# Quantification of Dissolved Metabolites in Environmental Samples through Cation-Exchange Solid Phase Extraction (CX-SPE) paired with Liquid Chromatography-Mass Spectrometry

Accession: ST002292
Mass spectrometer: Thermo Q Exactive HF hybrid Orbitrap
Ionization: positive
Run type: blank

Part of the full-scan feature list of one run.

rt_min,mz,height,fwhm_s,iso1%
20.31,300.897,1.3e4,25,-
20.33,193.002,4.2e4,42,-
20.33,156.991,3.4e4,47,-
20.33,230.916,2.9e4,40,-
20.33,194.997,1.9e4,33,-
20.33,92.071,1.6e4,57,-
20.33,158.986,1.5e4,42,-
20.33,113.046,1.5e4,40,-
20.33,111.081,1.4e4,6,-
20.33,71.050,1.3e4,10,-
20.34,189.020,2.1e4,315,-
20.34,186.952,1.6e4,43,-
20.34,180.982,1.6e4,43,-
20.34,146.926,1.4e4,190,-
20.34,210.930,1.3e4,14,-
20.34,496.832,1.2e4,26,-
20.38,164.930,1.4e4,34,-
20.41,202.997,1.4e4,55,-
20.43,130.958,1.6e4,293,-
20.43,94.546,1.3e4,30,-
20.44,95.044,1.8e4,143,-
20.44,139.095,1.3e4,32,-
20.44,215.028,1.3e4,23,-
20.44,396.916,1.2e4,10,-
20.46,94.046,8.8e4,496,-
20.46,181.034,8.3e4,239,-
20.46,285.229,1.7e4,243,-
20.46,344.892,1.3e4,12,-
20.49,149.060,1.3e4,96,-
20.52,219.983,3.5e4,365,-
20.52,375.903,1.9e4,214,-
20.52,452.322,1.4e4,29,-
20.56,343.296,1.3e4,32,-
20.57,300.924,1.8e4,44,-
20.57,223.977,1.3e4,22,-
20.59,124.004,1.7e4,303,-
20.59,458.025,1.6e4,128,-
20.59,299.258,1.5e4,11,-
20.59,128.046,1.4e4,11,-
20.59,230.140,1.3e4,52,-
20.60,218.949,3.8e4,294,-
20.60,165.071,2.4e4,159,-
20.60,458.847,1.3e4,15,-
20.62,464.844,1.8e4,19,-
20.64,164.007,8.0e4,733,-
20.64,124.044,5.2e4,409,-
20.64,402.883,2.3e4,269,-
20.64,460.824,1.6e4,34,-
20.64,522.824,1.5e4,69,-
20.69,186.912,2.2e4,169,-
20.70,536.863,2.0e4,32,-
20.70,274.057,1.5e4,98,-
20.70,139.075,1.2e4,20,-
20.72,292.876,2.2e4,163,-
20.74,163.033,2.0e4,189,-
20.74,300.897,1.4e4,25,-
20.74,432.862,1.4e4,17,-
20.77,83.015,1.3e4,186,-
20.77,198.950,1.3e4,15,-
20.80,449.904,1.3e4,19,-
20.82,233.968,3.5e4,386,-
20.82,121.973,1.4e4,88,-
20.82,277.199,1.3e4,4,-
20.82,140.143,1.2e4,28,-
20.87,251.991,1.7e4,96,-
20.87,453.880,1.5e4,57,-
20.87,359.922,1.4e4,49,-
20.87,304.175,1.3e4,8,-
20.88,148.112,1.2e4,40,-
20.90,85.051,2.0e4,74,-
20.91,112.062,6.8e4,24,-
20.91,165.067,6.3e4,383,-
20.91,108.045,1.5e4,35,-
20.91,134.097,1.3e4,17,-
20.93,123.007,1.5e4,205,-
20.95,351.938,4.4e4,342,-
20.95,107.049,1.3e4,5,-
20.98,292.908,4.6e4,162,-
20.98,89.060,1.3e4,87,-
20.99,444.848,1.6e4,187,-
21.01,496.832,1.3e4,5,-
21.03,544.806,1.7e4,117,-
21.03,97.051,1.6e4,18,-
21.04,137.050,5.9e4,273,-
21.04,136.950,1.5e4,108,-
21.04,424.863,1.4e4,54,-
21.06,340.882,3.9e4,76,-
21.06,144.043,3.8e4,378,-
21.06,300.924,1.5e4,33,-
21.06,464.993,1.3e4,11,-
21.08,376.900,1.3e4,11,-
21.09,82.014,7.9e4,380,-
21.11,136.076,1.4e4,55,-
21.12,418.893,4.4e4,242,-
21.12,138.034,3.0e4,125,-
21.12,188.942,2.5e4,169,-
21.12,226.905,1.9e4,240,-
21.12,114.103,1.5e4,4,-
21.12,86.072,1.3e4,12,-
21.12,94.546,1.3e4,36,-
